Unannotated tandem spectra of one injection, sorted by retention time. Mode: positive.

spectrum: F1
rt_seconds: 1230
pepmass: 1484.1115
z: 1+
mzs: [872.6011,759.8080,757.6229,752.6359,750.6495,749.7047,748.6994,737.7764,735.6636,734.6520]
intensities: [30,30,13,27,4,100,9,38,17,33]

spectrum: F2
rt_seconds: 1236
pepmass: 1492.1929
mzs: [944.6237,943.5753,775.5953,774.5641,761.5887,760.5709,746.6656,732.5880,731.5790]
intensities: [100,88,8,12,71,74,3,54,53]

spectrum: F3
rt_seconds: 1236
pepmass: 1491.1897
mzs: [943.5470,774.5624,760.5432,745.5791,731.6079,730.8311]
intensities: [100,8,84,3,50,9]

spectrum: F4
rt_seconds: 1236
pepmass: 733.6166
mzs: [715.6901,186.1372,185.0055,184.0445]
intensities: [16,12,33,100]

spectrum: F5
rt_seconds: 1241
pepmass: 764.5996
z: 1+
mzs: [187.0824,186.0789,185.0781,184.0745]
intensities: [10,48,43,100]

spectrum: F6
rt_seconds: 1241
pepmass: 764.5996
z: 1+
mzs: [187.0497,186.0593,185.0915,184.0488]
intensities: [10,45,50,100]

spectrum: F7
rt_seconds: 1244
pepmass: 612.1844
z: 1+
mzs: [420.9956,419.9979,418.9978,417.0366,402.9848,401.9866,357.0699,356.0727,355.0721,346.9764,344.9782,301.0608,300.0640,299.0634,287.0088,286.0117,285.0113,283.0498,281.0526,241.0937,240.0972,239.0964,223.0822,222.0867,221.0857,167.0565,149.0458,91.0579]
intensities: [17,5,7,12,14,5,100,45,65,9,5,23,14,27,31,19,40,9,10,14,11,32,14,10,29,16,26,19]

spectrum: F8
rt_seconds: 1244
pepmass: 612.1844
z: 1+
mzs: [579.1158,373.0994,371.0610,357.0575,356.0855,355.0899,283.0906,281.0412,221.0528]
intensities: [7,5,4,100,47,61,4,4,5]

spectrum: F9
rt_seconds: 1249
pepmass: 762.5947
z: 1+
mzs: [385.2951,378.2997,186.1150,185.0763,184.0669]
intensities: [5,12,11,25,100]

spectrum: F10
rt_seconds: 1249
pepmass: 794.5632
mzs: [653.5626,652.6044,651.5288,184.0418]
intensities: [100,22,8,30]

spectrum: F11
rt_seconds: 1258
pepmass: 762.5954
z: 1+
mzs: [719.4520,718.6184,506.3563,186.0453,185.0056,184.0123]
intensities: [6,3,4,9,21,100]

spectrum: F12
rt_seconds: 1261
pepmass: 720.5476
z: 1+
mzs: [579.5869,578.7420,577.5951]
intensities: [100,20,12]

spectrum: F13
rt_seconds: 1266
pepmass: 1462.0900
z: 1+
mzs: [744.4120,741.5372,716.9954,603.5184,577.6882]
intensities: [57,28,18,100,45]

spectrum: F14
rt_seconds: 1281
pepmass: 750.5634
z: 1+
mzs: [732.6622,707.5888,706.5775,663.6514,626.5687,625.6286,609.6664,392.4155,387.4075,364.3535,359.3914,186.0993,185.0568,184.0430]
intensities: [3,24,21,8,27,11,6,12,5,6,7,7,21,100]

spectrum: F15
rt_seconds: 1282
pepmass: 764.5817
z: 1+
mzs: [746.5530,623.5873,404.3594,387.3197,378.2884,280.3130]
intensities: [15,3,11,54,100,4]

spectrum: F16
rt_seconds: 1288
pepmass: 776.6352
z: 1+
mzs: [758.5189,733.5818,732.5363,652.6232,392.3066,186.1251,185.0366,184.0396]
intensities: [3,12,3,4,10,10,29,100]

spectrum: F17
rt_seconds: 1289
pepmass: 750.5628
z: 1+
mzs: [186.0788,185.0781,184.0744,146.9825]
intensities: [11,23,100,3]

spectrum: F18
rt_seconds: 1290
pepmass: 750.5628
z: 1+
mzs: [733.6309,732.7153,728.9989,721.3768,708.5361,707.5828,706.6689,691.6385,663.4946,652.7482,626.5001,609.6612,608.4551,607.5059,603.7592,587.9136,587.1451,462.5235,392.3328,390.3365,387.2432,364.2773,361.1995,359.3285,186.1648,185.0209,184.0718]
intensities: [3,5,4,23,3,55,11,15,20,9,25,9,3,3,10,6,8,11,21,17,18,30,5,9,12,25,100]

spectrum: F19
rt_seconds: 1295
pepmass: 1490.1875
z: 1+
mzs: [1431.4177,1430.7559,929.7445,928.7306,927.7081,770.6496,760.7579,759.6839,758.7020,746.6690,745.6876,744.7524,744.0520,720.6267]
intensities: [6,5,6,8,4,8,10,15,10,63,100,74,8,10]

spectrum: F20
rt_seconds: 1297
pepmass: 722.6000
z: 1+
mzs: [186.0789,185.0782,184.0746]
intensities: [11,26,100]

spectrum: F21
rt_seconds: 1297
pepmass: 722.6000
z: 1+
mzs: [186.0611,185.0636,184.0746]
intensities: [11,30,100]

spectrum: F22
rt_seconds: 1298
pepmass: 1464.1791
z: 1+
mzs: [1405.1537,927.5131,903.6407,758.6031,744.6101,743.7788,734.5742,720.6154,719.9650]
intensities: [4,8,4,12,66,6,10,100,8]

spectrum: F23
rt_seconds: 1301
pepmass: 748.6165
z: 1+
mzs: [705.5309,607.5341,386.3373,186.0380,185.0493,184.0430]
intensities: [46,6,3,9,27,100]

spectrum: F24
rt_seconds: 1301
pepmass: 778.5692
mzs: [760.5683,759.6592,637.5594,394.2725,393.2856,392.2957,390.2758,389.3135,387.2767,386.2566,385.2574]
intensities: [46,7,6,50,100,77,53,26,28,39,26]

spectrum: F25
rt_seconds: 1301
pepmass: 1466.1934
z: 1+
mzs: [1407.3085,929.6514,903.5590,760.6329,746.6252,745.7413,744.6842,734.5789,722.6299,721.6312,720.6121,719.9485]
intensities: [6,8,8,15,100,11,4,13,3,8,89,9]

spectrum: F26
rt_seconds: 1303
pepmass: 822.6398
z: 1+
mzs: [763.5119,639.5419,184.0298]
intensities: [67,14,100]

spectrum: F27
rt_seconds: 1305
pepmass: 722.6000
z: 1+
mzs: [186.0789,185.0780,184.0744]
intensities: [12,27,100]

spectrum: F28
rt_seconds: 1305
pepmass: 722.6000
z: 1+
mzs: [705.5590,186.1272,185.0261,184.0289]
intensities: [4,15,36,100]

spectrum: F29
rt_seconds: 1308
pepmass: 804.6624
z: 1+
mzs: [786.6636,774.6772,768.7714,761.5082,746.6439,745.6343,744.7972,663.6255,637.6333,631.6367,619.6284,605.6361,565.6268,564.6062,523.4404,490.5242,464.5233,420.3315,419.4649,418.2499,415.3392,414.4707,390.2878,388.4799,387.3175,184.0650]
intensities: [9,10,4,37,28,15,4,54,3,5,59,20,3,3,8,3,4,5,10,13,58,4,100,5,4,6]

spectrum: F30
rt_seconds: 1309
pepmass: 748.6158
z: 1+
mzs: [186.0209,185.0307,184.0472]
intensities: [11,30,100]

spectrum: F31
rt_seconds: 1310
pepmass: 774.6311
mzs: [731.5131,186.0608,185.0541,184.0768]
intensities: [21,4,19,100]

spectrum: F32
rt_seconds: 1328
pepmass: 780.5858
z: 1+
mzs: [762.5163,737.6806,721.5460,639.6337,394.3335,393.3256,392.3057,389.3100,388.3336,387.3229]
intensities: [40,5,28,21,55,100,74,26,50,26]

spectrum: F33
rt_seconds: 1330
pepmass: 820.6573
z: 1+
mzs: [802.5398,777.5367,762.6351,761.5215,760.2753,679.5984,678.3388,635.5396,184.0181]
intensities: [4,3,100,51,3,7,3,11,21]

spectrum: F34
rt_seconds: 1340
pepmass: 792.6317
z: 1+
mzs: [749.5135,651.5362,629.5538,341.3074,187.0823,186.0789,185.0781,184.0745,164.0093,120.9668]
intensities: [4,25,7,3,8,40,41,100,12,7]

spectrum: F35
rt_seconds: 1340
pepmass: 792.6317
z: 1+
mzs: [749.4534,733.4832,669.5526,651.5356,186.9854,185.9931,184.9973,184.0103]
intensities: [100,4,6,96,6,29,36,87]

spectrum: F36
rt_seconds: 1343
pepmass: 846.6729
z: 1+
mzs: [788.6237,787.6851,786.5748,705.5607,661.6179]
intensities: [45,7,4,46,100]

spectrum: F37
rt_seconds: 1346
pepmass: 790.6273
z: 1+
mzs: [186.0789,185.0781,184.0745]
intensities: [7,21,100]

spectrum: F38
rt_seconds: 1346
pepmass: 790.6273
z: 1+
mzs: [747.5953,746.5151,506.2930,186.0377,185.0272,184.0079]
intensities: [5,4,5,7,23,100]

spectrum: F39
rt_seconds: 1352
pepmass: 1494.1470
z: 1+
mzs: [1476.2976,1435.2646,1269.9686,943.6537,760.7451,749.3661,748.5337,747.5670,746.7747,746.1653,734.5710,733.6365,706.6887,607.5637,606.6257,605.6322]
intensities: [13,6,8,16,7,5,82,10,53,35,13,14,6,23,68,100]

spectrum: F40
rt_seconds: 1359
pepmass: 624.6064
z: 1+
mzs: [624.6064,607.6086,606.6076,605.5694,588.5176,567.8369,566.5640,565.7289,548.6157,528.2506,503.3146,457.4568,411.4485,368.2794,350.4010,339.3659,338.2251,336.2346,331.3655,330.2476,328.3906,312.2780,311.2560,297.3670,295.1448,283.2262,269.0603,265.2985]
intensities: [100,10,60,37,12,13,87,19,23,10,8,9,13,8,11,18,27,10,9,13,9,36,24,86,9,63,19,9]

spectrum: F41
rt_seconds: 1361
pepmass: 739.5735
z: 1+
mzs: [696.6470,695.6538,615.5966,577.6917,576.7042,561.7343,560.6954,559.7167,558.6330,483.5508,459.3792,414.3863,400.3713,164.0309]
intensities: [79,100,4,14,18,6,9,31,50,5,5,5,11,5]

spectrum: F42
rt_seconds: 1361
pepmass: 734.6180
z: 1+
mzs: [636.6790,614.6244,593.5872,555.4997,537.6625,494.3028,184.0685]
intensities: [17,4,100,5,3,3,14]

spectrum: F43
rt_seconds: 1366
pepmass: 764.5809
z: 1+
mzs: [721.5192,623.5419,602.5911,601.5602,586.5969,481.2716,280.2655,279.2703,264.2703,262.2549,250.2548,185.0785,184.0747,164.0096,120.9670,95.0862]
intensities: [19,7,4,6,4,3,10,4,5,100,10,4,13,18,11,3]

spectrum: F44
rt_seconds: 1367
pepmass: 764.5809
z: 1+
mzs: [721.4877,641.5566,639.6861,623.5372,602.5886,601.6797,586.6129,584.5346,572.6178,386.2381,262.2250,184.0077]
intensities: [100,4,4,7,26,4,12,77,4,5,50,7]

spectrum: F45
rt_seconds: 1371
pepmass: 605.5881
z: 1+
mzs: [588.4980,570.5084,346.3150,341.2950,299.2475]
intensities: [88,100,67,6,70]

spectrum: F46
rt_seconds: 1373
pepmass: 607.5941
mzs: [590.5562,589.6474,572.5822,571.7077,570.7041,551.3019,537.3631,495.2711,348.3336,347.3368,346.2989,342.4184,301.3117,300.2521,299.2626]
intensities: [75,9,100,9,5,85,23,12,19,31,17,9,25,35,19]

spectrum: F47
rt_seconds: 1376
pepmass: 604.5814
mzs: [604.5886,587.5485,586.6536,585.7067,574.6832,569.5945,361.3449,345.3652,344.3341,325.3793,299.3052,265.3054,264.2827,195.1700]
intensities: [48,89,73,4,14,100,5,62,3,4,69,6,79,3]

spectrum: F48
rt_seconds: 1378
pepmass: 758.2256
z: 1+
mzs: [503.1105,475.0057,429.0910,415.0391,359.0305,355.0720,344.9784,341.0197,299.0635,285.0114,281.0527,239.0965,225.0443,223.0651,221.0857,184.0743,167.0564,149.0458,91.0579]
intensities: [4,5,15,46,74,38,17,20,100,13,32,27,31,4,26,10,26,43,10]

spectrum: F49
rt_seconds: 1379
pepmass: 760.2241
mzs: [505.1089,431.0897,430.0897,429.0911,417.0372,416.0391,415.0391,361.0286,360.0306,359.0306,357.0704,356.0724,355.0717,343.0180,341.0198,301.0611,300.0645,299.0637,283.0506,282.0532,281.0525,240.0975,239.0965,225.0446,221.0860,184.0745,167.0565,149.0458]
intensities: [11,24,9,15,40,22,25,40,28,46,29,18,30,10,13,44,37,95,13,10,29,9,24,28,23,100,26,46]

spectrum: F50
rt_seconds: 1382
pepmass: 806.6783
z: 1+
mzs: [788.5947,665.6008,415.3073,392.4387,391.7816,294.2926]
intensities: [11,6,44,100,4,4]

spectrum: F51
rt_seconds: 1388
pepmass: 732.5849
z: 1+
mzs: [714.6098,591.5631,394.3715,393.3256,392.3129,369.3334,368.3506,367.3438,366.2716,365.2936,364.2792,341.3074,340.3092,339.3434,266.2918,184.0368]
intensities: [42,4,11,16,11,31,41,23,57,100,70,3,5,3,4,4]

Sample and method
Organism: Homo sapiens
Instrument: LTQ Orbitrap Velos
Material: cells
Time: 48 h
Strain: HEK293T
Treatment: viral protein NSP7 plasmid
Study: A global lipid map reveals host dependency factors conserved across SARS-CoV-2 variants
